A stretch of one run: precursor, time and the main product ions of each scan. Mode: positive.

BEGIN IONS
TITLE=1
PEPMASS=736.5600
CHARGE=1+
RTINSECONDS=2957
124.9992 7
184.0722 100
185.0759 32
186.0766 36
187.0803 8
END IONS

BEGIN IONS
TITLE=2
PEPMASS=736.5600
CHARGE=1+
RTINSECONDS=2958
184.0430 100
185.0283 49
186.0305 51
187.0087 14
END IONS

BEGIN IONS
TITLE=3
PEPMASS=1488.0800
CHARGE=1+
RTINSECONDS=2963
571.5294 5
572.5082 8
695.5122 4
696.5466 6
697.5621 4
705.7964 9
706.6049 77
720.7306 9
732.5732 7
746.6962 4
747.6674 3
754.6360 24
755.6123 42
756.6038 34
782.6194 100
783.6439 16
796.7334 15
889.6237 5
965.7195 16
966.7278 14
1429.1112 7
END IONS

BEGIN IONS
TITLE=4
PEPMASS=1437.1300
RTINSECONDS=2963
704.7510 4
705.6407 55
719.6196 3
732.6096 100
733.5909 6
746.6909 10
915.6595 79
916.8123 6
END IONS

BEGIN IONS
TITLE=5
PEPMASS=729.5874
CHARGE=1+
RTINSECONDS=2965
184.0256 76
545.5103 2
546.5383 12
588.6053 3
669.5652 14
670.5262 100
671.3666 3
711.6289 14
END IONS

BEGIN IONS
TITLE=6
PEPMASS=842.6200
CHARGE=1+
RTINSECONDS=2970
183.9449 6
476.3571 5
586.3208 2
655.6676 6
656.7670 11
657.5983 65
782.6152 15
783.6390 21
784.6019 100
785.3395 4
807.5604 3
824.5959 12
825.7072 5
END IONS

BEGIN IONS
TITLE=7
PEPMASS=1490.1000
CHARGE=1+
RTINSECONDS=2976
706.6554 13
707.6272 22
708.6227 11
721.7205 3
732.6300 100
733.5579 3
746.6700 13
757.7805 4
758.6621 94
759.5903 2
772.6846 15
782.6819 16
783.6404 29
784.7448 19
796.7515 2
797.7241 3
798.7856 3
890.7329 2
915.7098 7
941.7883 5
966.8159 5
967.7500 4
1431.2291 8
END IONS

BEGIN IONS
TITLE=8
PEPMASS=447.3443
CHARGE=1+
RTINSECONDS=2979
99.0905 16
141.0753 73
148.9867 6
289.1138 100
307.1924 35
431.1913 4
END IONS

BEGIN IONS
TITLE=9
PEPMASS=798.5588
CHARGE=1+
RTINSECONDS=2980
184.0146 83
385.2443 9
414.2978 33
478.3628 6
496.3836 4
613.6329 4
615.6078 4
657.4486 4
738.6371 8
739.5715 12
780.6230 100
781.6113 4
END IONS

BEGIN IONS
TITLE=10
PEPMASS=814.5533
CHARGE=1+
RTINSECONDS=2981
184.0495 15
478.4201 3
627.6711 2
628.6583 5
629.6173 100
672.6230 5
673.6792 6
754.5885 4
755.5259 5
770.5259 5
771.5168 6
796.7013 17
END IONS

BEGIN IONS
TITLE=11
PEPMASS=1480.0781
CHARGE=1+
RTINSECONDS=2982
730.6550 3
732.6433 48
733.6489 3
746.7333 10
747.8672 4
748.6409 100
749.5747 4
762.7013 11
931.6792 5
1114.2181 4
1421.1748 13
END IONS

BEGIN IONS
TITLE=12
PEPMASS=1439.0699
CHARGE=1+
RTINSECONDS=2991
705.7395 3
706.6492 91
707.6338 84
708.5784 2
720.6510 12
721.6107 10
732.6425 83
733.6420 100
734.6606 6
746.6726 11
747.6537 15
889.7338 5
890.8444 6
915.6606 10
916.7075 13
917.6938 5
1380.1921 8
END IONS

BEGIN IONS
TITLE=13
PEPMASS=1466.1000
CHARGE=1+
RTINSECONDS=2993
732.6302 60
733.6194 100
734.6149 58
746.7188 8
747.7620 13
748.6516 9
915.6886 2
916.7496 6
917.7974 4
1407.1538 6
END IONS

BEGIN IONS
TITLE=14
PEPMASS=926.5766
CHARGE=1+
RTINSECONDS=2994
491.5375 13
496.5170 24
512.4188 17
526.3947 19
577.6304 12
605.6971 20
636.2863 13
653.4869 14
666.6431 14
670.3483 13
679.4626 13
682.7202 17
694.6002 14
708.4860 23
725.6495 12
726.6276 15
732.5819 13
754.6279 13
764.7852 13
797.4764 53
824.0352 21
854.8645 14
865.5103 13
867.6090 70
868.6266 100
882.7374 29
908.7808 70
909.6798 27
END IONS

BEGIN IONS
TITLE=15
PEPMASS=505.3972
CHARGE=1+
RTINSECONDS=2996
281.1344 25
282.1392 10
283.1559 35
284.1507 5
291.3227 8
293.1198 6
303.3796 4
343.1198 11
361.3393 4
375.1607 5
376.9189 7
415.2882 6
416.1457 5
417.1500 25
424.3548 5
427.3058 5
431.2556 5
443.7355 4
445.2498 16
446.5220 6
447.4734 16
460.4090 67
469.6516 13
486.6610 10
487.5369 100
488.4347 36
489.2031 28
496.7255 14
END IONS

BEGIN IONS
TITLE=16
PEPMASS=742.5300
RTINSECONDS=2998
91.0539 2
95.0853 4
119.0850 3
133.1006 2
184.0724 26
203.1786 5
204.1818 4
239.2360 2
313.2725 22
314.2757 28
315.2785 14
599.5018 8
600.5046 13
601.5076 100
END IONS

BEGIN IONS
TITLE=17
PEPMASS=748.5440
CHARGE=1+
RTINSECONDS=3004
183.9984 45
359.2957 3
361.2666 23
388.2794 100
390.2271 12
496.4035 2
607.5845 6
688.5387 4
689.5333 4
730.5702 30
END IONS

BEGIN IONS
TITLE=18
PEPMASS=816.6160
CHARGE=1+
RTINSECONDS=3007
184.0401 13
560.3685 2
629.6617 3
630.6386 2
631.6920 32
675.5775 100
676.3290 3
756.6935 2
757.5116 3
758.6227 36
797.8672 4
798.6354 9
END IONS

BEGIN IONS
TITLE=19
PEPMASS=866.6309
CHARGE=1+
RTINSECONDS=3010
184.0682 8
538.3002 8
562.4012 7
602.4845 7
603.6913 7
609.5997 11
610.5424 19
622.5986 10
680.4890 7
681.6564 100
683.7225 11
713.5607 9
714.5073 16
725.7079 16
754.4698 8
755.6190 12
779.6604 8
780.7799 11
781.6643 26
784.6603 25
806.6737 27
807.5557 29
808.7682 42
810.6313 7
820.8082 13
848.6887 59
849.5685 13
866.6216 34
END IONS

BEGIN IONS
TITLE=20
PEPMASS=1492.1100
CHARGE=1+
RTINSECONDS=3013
732.5842 52
733.6034 93
734.6232 51
746.6426 9
747.6299 13
748.6925 7
758.6591 58
759.6313 100
760.6016 56
761.3566 2
772.6213 7
773.6417 14
774.6343 9
915.8212 3
916.7029 5
917.6790 4
941.7078 2
942.6964 5
943.7174 5
1433.1479 11
END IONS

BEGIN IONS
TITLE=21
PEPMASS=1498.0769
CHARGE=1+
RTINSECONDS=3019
552.5624 19
669.8218 27
706.7909 14
721.5200 19
732.5642 100
739.8820 15
740.6595 49
743.7555 20
748.6172 40
749.7369 14
750.7203 30
756.7179 26
758.7465 33
766.6952 95
773.8566 20
781.7159 20
791.8470 24
792.4932 29
797.8896 16
818.5604 13
822.5806 13
1019.7343 12
1132.5414 43
1227.9884 27
1325.2194 13
1439.2466 88
1441.0059 15
1480.2157 13
END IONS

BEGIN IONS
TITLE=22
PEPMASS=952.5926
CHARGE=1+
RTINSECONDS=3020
197.1722 25
207.2251 27
234.0164 63
316.0682 30
354.3524 29
445.1059 25
464.1632 21
468.3615 23
564.4221 32
610.4229 18
710.5868 23
716.9270 19
736.6328 32
744.6302 26
750.2999 45
754.7795 20
756.6428 36
758.6520 39
794.9817 50
828.8053 19
831.5557 21
872.0892 20
876.9260 32
891.6224 42
892.7617 30
893.7811 43
920.6346 20
934.7458 100
END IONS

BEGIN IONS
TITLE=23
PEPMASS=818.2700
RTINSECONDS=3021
183.9710 10
265.0768 3
267.0220 4
281.0728 49
297.0522 4
299.0162 3
341.0759 12
355.0491 27
371.1342 22
429.0724 62
445.1797 37
503.1081 100
503.8222 3
519.2247 15
632.7394 6
633.5405 9
635.4700 3
675.6794 4
676.6306 41
677.5946 26
741.1852 66
746.6847 8
747.6815 6
755.2933 18
757.7346 4
758.8157 5
759.6846 7
800.6622 11
END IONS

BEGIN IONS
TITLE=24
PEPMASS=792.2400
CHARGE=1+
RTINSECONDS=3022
184.0924 13
281.0337 9
282.0168 5
283.0748 6
355.0636 7
357.1331 7
371.1479 8
372.1463 4
373.1863 6
429.1345 13
430.1398 8
431.1064 14
445.1987 6
446.1941 5
447.2172 6
503.1215 15
504.1980 19
505.1289 37
521.2434 6
606.6794 9
607.7534 4
649.5673 12
650.6071 100
651.6071 83
742.4142 10
743.2163 45
757.2426 29
773.7122 8
END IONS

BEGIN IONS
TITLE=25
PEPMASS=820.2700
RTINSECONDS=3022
184.1022 34
266.9335 8
281.0781 35
282.0802 23
283.0793 13
342.1509 10
355.0568 27
357.0648 19
371.1937 9
372.1963 14
373.1229 9
429.0627 24
430.2146 34
431.1706 28
445.1203 17
446.1483 12
447.1740 28
503.1828 40
504.2030 39
505.1498 100
521.2429 20
608.6436 8
678.5216 11
743.1342 94
757.1530 57
760.6284 9
761.5431 72
802.4598 17
END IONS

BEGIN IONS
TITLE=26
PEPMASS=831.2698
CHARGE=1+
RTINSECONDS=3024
146.9811 76
184.0722 45
339.2881 8
340.2905 2
489.2361 4
625.5137 16
626.5211 8
647.4970 100
648.5017 43
771.4901 12
772.4922 8
END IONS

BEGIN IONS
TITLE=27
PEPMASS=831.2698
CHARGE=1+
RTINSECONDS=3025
647.5560 18
648.5953 8
771.5756 100
772.5848 52
END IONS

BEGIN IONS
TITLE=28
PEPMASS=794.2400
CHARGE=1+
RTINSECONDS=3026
183.9967 13
281.0925 10
282.0458 7
283.0141 16
357.0934 7
372.0670 6
373.1242 12
374.0527 6
430.0501 10
431.0937 22
432.0828 15
433.2011 14
447.1676 8
449.2203 8
504.1859 8
505.1281 42
506.1355 30
507.1509 40
521.1746 8
523.2183 7
651.7401 6
652.6437 41
653.5897 40
729.2335 8
744.1091 11
745.1573 100
759.2671 45
776.6473 6
END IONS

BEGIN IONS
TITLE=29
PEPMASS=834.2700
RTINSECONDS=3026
183.9902 100
184.9548 7
207.0812 2
355.1873 6
357.0739 5
389.4495 3
446.4524 4
627.6627 3
648.5598 6
649.5315 26
650.5981 4
736.7087 2
747.5679 7
773.5358 5
774.5815 24
775.5911 3
815.6986 5
816.6400 13
817.6829 2
END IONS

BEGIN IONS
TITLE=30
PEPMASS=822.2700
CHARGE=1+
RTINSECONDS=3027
183.9811 65
281.1062 27
282.0583 16
283.0085 34
357.1273 18
373.1954 27
429.2094 14
431.0879 46
432.1105 22
433.1802 29
447.1517 29
448.2232 18
478.3902 23
505.1923 71
506.0992 52
507.1261 66
605.5908 14
638.6058 13
639.6218 16
650.4476 13
681.5974 16
745.2568 89
759.1469 47
761.5576 21
762.5437 100
763.5375 74
803.6353 14
804.6130 44
END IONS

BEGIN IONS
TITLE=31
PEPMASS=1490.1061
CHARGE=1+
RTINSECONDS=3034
732.6183 100
733.6049 88
734.3522 4
746.6177 11
747.6465 15
758.6371 96
759.6304 99
760.5070 2
772.6285 15
773.6948 15
915.6477 4
916.7085 5
941.7435 4
942.7729 5
1432.1862 10
END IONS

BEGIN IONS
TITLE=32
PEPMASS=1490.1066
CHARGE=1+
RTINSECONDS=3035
732.6372 95
746.6685 13
758.6520 100
759.4252 4
772.6631 16
915.6807 5
941.7915 6
1431.1779 6
END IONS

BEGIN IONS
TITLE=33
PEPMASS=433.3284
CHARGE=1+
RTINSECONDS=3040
99.1385 16
127.0826 58
141.0970 57
148.9973 21
166.9669 4
209.0271 3
210.8909 5
275.1909 100
289.1711 87
293.2373 31
307.1634 28
318.9897 6
320.9324 42
321.9223 3
323.0056 35
344.1529 2
345.0479 3
370.2494 3
377.0839 2
388.1381 3
415.2783 13
416.4337 5
END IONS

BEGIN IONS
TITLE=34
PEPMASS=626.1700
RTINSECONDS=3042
203.1255 3
237.0490 20
269.1872 6
339.2850 100
340.2932 19
393.3196 2
577.0610 2
607.5522 3
608.6041 2
END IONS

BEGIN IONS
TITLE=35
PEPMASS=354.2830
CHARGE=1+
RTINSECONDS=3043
103.0918 100
175.0998 71
267.0166 6
337.2434 35
END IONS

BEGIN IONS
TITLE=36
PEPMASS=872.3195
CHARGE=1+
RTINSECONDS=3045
184.0535 30
297.1724 19
478.3962 20
479.4312 9
502.4431 46
503.3414 19
504.4458 9
511.2729 9
575.5647 16
576.5246 10
588.3579 12
591.4952 9
612.6351 11
615.4929 43
616.3992 38
671.7029 10
687.7410 51
688.7416 9
689.5408 14
731.6227 10
785.5865 8
811.6045 100
812.5862 95
813.5645 18
836.8427 9
854.1493 45
854.7555 74
855.7810 19
END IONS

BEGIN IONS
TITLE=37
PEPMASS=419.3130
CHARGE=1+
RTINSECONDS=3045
94.0578 3
109.1009 5
111.0818 4
124.0210 3
124.9993 9
135.0118 3
149.0224 100
161.7945 4
163.0145 13
165.9438 4
168.9528 3
180.0370 3
236.7914 4
271.8342 3
282.3348 3
360.8365 51
END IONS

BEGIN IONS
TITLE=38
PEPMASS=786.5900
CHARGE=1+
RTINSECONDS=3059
184.0300 100
184.9779 23
185.9929 7
645.5392 8
727.6046 2
743.5247 11
END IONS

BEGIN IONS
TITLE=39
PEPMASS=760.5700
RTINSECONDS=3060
184.0728 100
185.0399 27
186.0299 11
355.0795 6
371.1965 4
END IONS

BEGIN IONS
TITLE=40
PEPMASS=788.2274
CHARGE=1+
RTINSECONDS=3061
120.9656 22
124.9992 4
145.9968 2
164.0072 32
184.0722 100
185.0760 16
186.0767 11
203.1779 2
339.2879 10
355.0686 4
463.2173 3
603.5325 6
625.5152 14
647.4968 68
665.5110 2
745.4694 5
END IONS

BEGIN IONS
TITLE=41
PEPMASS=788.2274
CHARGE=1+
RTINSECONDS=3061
184.0176 16
185.0040 4
186.0605 3
266.9835 4
341.1412 3
355.0677 18
371.0994 23
429.0897 6
445.0884 12
603.5867 26
646.5968 2
647.5582 92
648.6074 2
665.6200 7
728.5093 3
729.5126 2
744.4856 4
745.5548 100
769.9080 3
770.7032 5
END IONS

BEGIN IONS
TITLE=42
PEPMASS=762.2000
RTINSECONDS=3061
184.0497 100
185.0240 37
186.0418 29
187.1112 5
267.0550 10
268.0684 3
269.0667 5
340.9998 6
342.1196 2
343.0282 6
355.0700 42
356.0598 21
357.0731 44
357.7434 3
371.1115 51
372.1044 32
373.0945 54
373.9071 2
429.0852 15
430.1115 9
431.1013 23
445.1498 19
446.2110 14
447.1382 37
577.6616 3
621.5613 26
719.6169 28
744.6836 2
END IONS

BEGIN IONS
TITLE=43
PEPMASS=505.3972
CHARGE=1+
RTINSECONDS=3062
153.0763 5
212.2616 7
223.1855 13
238.2610 8
269.1188 8
272.2962 5
281.1689 11
282.0888 7
283.1223 21
306.1109 5
323.3929 5
337.3607 5
341.3006 12
367.1476 13
400.4738 5
417.1310 15
429.3615 5
447.5115 13
459.4557 12
460.4356 32
463.3974 5
469.5571 21
473.4216 7
487.4951 100
488.4081 23
489.1347 21
496.9662 13
497.7472 5
END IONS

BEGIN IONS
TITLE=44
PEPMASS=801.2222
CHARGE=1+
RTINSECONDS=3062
183.9950 100
185.0043 5
226.0741 5
414.2130 14
415.2999 6
446.1968 6
461.2793 6
480.2096 5
520.3691 8
593.8951 6
616.0167 5
618.7133 5
629.5967 31
630.6913 8
633.6119 6
659.6660 54
660.7466 41
673.1846 6
677.5887 6
741.3889 54
742.6373 53
743.6040 10
756.7788 6
757.5745 15
758.7131 8
765.7054 4
782.6864 72
783.6777 60
END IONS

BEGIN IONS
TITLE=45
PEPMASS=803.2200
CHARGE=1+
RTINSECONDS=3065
184.0137 49
415.3552 14
416.0432 13
478.4026 17
505.3080 12
547.4067 11
566.2797 16
617.6909 26
618.5626 24
620.4390 26
631.8447 23
638.2612 19
647.4604 16
661.5905 23
662.5109 22
675.0244 17
677.5876 21
700.7552 14
740.8650 16
742.6777 13
743.6882 83
744.5516 50
745.7010 100
767.7277 16
768.6256 13
770.7289 18
784.6174 63
785.6583 40
END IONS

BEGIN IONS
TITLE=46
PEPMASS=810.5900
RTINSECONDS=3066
184.0121 100
185.0010 19
185.9802 5
750.6488 3
751.5237 3
END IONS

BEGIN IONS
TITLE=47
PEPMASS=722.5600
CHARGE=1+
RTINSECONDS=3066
124.9993 3
146.9811 3
184.0724 100
185.0761 25
186.0768 11
END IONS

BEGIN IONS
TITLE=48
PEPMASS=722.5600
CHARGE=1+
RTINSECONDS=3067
184.0162 100
185.0196 34
186.0365 14
359.3030 5
362.2757 21
364.2852 14
597.5730 3
598.5621 49
624.6994 3
677.4424 2
704.6051 7
END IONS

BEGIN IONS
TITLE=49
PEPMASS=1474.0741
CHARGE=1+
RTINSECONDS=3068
537.3553 8
571.6479 13
670.5311 6
672.7195 9
683.8090 8
695.6204 10
698.6768 13
713.6415 17
716.6653 14
734.6450 18
742.7258 100
743.6235 7
744.4518 8
747.2987 6
754.6724 83
758.6615 6
761.6871 5
784.6698 18
786.5819 6
803.7087 9
873.6608 10
874.6340 6
898.8883 8
1133.8716 11
1150.0175 9
1204.0410 6
1455.2334 10
1456.3882 12
END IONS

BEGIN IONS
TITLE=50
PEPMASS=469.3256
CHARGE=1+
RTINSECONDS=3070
170.9927 6
329.1154 100
330.1956 9
406.1815 11
408.2818 7
409.2837 7
410.0667 5
411.4243 5
423.4310 16
424.3696 31
433.4424 5
434.4073 3
451.2239 82
452.4327 46
461.0078 6
END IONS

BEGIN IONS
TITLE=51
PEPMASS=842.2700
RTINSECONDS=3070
183.9495 5
305.9669 7
478.3479 3
502.4122 2
585.3876 3
586.4255 3
655.6211 13
656.6279 100
657.6561 59
659.6293 2
701.5703 19
781.6787 6
782.5829 7
783.5569 15
784.7391 3
823.6182 10
824.6398 9
END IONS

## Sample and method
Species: Mus musculus
Instrument: LTQ Orbitrap Velos
Study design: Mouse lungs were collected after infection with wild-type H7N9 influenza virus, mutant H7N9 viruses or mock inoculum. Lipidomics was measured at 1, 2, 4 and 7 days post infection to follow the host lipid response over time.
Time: 1 days
Method: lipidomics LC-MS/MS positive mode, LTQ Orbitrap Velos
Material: lung
Dataset: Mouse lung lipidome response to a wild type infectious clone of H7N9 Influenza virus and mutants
